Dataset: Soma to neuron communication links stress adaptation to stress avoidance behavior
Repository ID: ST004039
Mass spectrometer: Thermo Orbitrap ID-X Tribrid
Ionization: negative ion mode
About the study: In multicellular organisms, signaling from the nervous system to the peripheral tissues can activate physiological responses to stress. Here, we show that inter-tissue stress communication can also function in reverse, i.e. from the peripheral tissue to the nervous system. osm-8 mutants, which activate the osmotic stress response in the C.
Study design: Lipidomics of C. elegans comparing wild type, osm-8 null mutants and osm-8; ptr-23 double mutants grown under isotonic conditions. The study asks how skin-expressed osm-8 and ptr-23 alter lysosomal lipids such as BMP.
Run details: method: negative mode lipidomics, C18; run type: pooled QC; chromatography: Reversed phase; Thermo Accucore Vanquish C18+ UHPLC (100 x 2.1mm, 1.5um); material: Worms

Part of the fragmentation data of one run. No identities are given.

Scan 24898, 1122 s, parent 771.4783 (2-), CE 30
152.9964 147
180.1185 53
301.2190 125
303.2333 999
303.2744 78
304.2372 110
305.2508 198
409.4543 54
439.2294 101
490.9379 53
547.2960 54
622.6025 56
968.9341 49
1205.8127 56

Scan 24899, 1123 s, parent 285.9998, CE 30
52.9190 231
59.0139 999
95.9557 250

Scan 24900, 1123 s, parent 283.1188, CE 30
282.2534 22
283.1586 6
283.1976 9
283.2644 999

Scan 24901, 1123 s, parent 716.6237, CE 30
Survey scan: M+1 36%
117.9752 736
142.0386 788
241.1298 727
267.2322 999
541.7652 788
553.3770 735
669.5157 756

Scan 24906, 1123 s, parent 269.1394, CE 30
102.8860 999

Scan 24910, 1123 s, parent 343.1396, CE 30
58.0229 417
59.0139 999
110.0359 367
113.0600 451
142.9301 353
287.0022 378

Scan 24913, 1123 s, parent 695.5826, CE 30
223.2070 79
224.2109 30
249.2222 69
250.2255 36
349.3471 47
350.3516 41
366.3741 44
367.3743 61
368.3623 33
392.3899 184
393.3933 215
409.3870 34
587.5964 41
603.5920 58
605.6075 103
634.6151 164
635.6184 999
636.6205 35

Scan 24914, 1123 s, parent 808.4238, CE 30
141.0167 999
142.0204 106
143.0346 56
173.0461 154

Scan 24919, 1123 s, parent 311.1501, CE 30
78.0648 499
156.9003 497
223.2075 999

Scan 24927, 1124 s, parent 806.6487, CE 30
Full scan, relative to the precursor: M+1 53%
140.9964 25
141.0169 999
171.1035 29
664.6274 44

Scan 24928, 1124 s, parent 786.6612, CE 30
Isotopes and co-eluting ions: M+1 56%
121.0295 999
254.2504 22
351.3661 29
397.3694 27
422.3992 63
616.6018 37
646.6154 24
664.6259 762
665.6266 90

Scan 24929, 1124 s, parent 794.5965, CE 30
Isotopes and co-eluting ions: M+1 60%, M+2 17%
97.0661 42
100.9336 999
129.0203 35
129.0556 62
158.9755 647
159.0667 34
159.9771 20
664.6263 31

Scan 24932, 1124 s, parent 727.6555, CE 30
241.2185 29
253.2178 71
254.2205 40
281.2501 34
381.3832 44
382.3785 46
423.4057 49
424.4131 101
425.4191 141
436.4176 56
437.4200 90
619.6152 26
631.6205 47
649.6353 35
665.6324 48
666.6375 161
667.6400 999
668.6459 36

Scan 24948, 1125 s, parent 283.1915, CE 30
201.0249 999

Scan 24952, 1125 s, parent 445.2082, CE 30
59.0139 999
87.0094 466
88.7611 383
93.3647 398
104.4364 431
113.4761 362
132.6339 424
211.0505 391
346.4812 368

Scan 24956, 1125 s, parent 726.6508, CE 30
253.2170 89
254.2217 37
281.2505 34
381.3807 55
382.3789 42
423.4056 21
424.4117 75
425.4188 153
436.4205 70
437.4201 105
631.6245 59
649.6247 37
665.6288 46
666.6342 160
667.4919 24
667.6404 999
667.7889 32
668.6429 43

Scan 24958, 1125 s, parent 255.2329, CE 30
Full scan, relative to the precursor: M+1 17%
139.9415 7
255.2328 999

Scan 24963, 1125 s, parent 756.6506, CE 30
121.0294 430
281.2502 30
337.3493 20
382.3702 22
383.3531 101
411.3842 56
426.3956 53
438.3947 51
454.4267 41
466.4247 33
696.6517 999
697.6544 139

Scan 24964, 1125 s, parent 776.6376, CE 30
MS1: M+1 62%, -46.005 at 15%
98.3243 124
113.2692 119
141.0171 999
271.8476 126
297.4713 110
716.6024 332

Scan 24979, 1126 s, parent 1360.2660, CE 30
153.8151 361
184.8815 430
300.2704 370
664.6262 919
665.6258 999
696.6461 477

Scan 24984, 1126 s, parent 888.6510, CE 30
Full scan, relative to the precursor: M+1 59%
117.0748 205
119.0858 177
141.0170 999
815.7011 431

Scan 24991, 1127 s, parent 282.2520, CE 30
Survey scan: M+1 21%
59.9018 69
74.9901 71
230.0504 59
282.2527 999

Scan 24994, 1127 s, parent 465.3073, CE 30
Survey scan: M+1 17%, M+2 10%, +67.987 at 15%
59.0138 999
61.9883 103
405.2879 279

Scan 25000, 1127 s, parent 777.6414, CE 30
88.0004 197
109.9912 213
112.9853 999
136.0370 207
141.0178 283
268.7532 210
389.2550 473
711.6520 215

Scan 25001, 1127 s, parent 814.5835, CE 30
116.9291 42
140.0123 39
148.9524 130
196.0383 25
267.2330 511
281.2493 43
295.2644 999
296.2686 38
339.3269 353
340.3307 24
367.3580 145
536.3704 33

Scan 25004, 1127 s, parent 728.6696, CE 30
195.1371 164
279.2336 266
281.2493 874
548.2250 154
638.4836 214
667.6414 277
668.6406 999

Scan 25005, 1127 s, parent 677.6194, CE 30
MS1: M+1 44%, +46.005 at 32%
212.2435 881
400.4067 914
437.9106 999
523.6926 960
529.4208 993

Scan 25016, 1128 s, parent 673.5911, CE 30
116.0441 943
173.8336 796
185.7880 930
539.0227 999

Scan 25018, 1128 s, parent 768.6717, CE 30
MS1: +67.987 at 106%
103.1936 768
149.5984 682
197.4543 783
209.6637 999
237.1082 785

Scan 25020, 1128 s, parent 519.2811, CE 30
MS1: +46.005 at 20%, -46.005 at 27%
58.1826 451
59.0137 999
116.8707 387
129.6665 436
162.6324 528
169.4361 376
433.6313 407
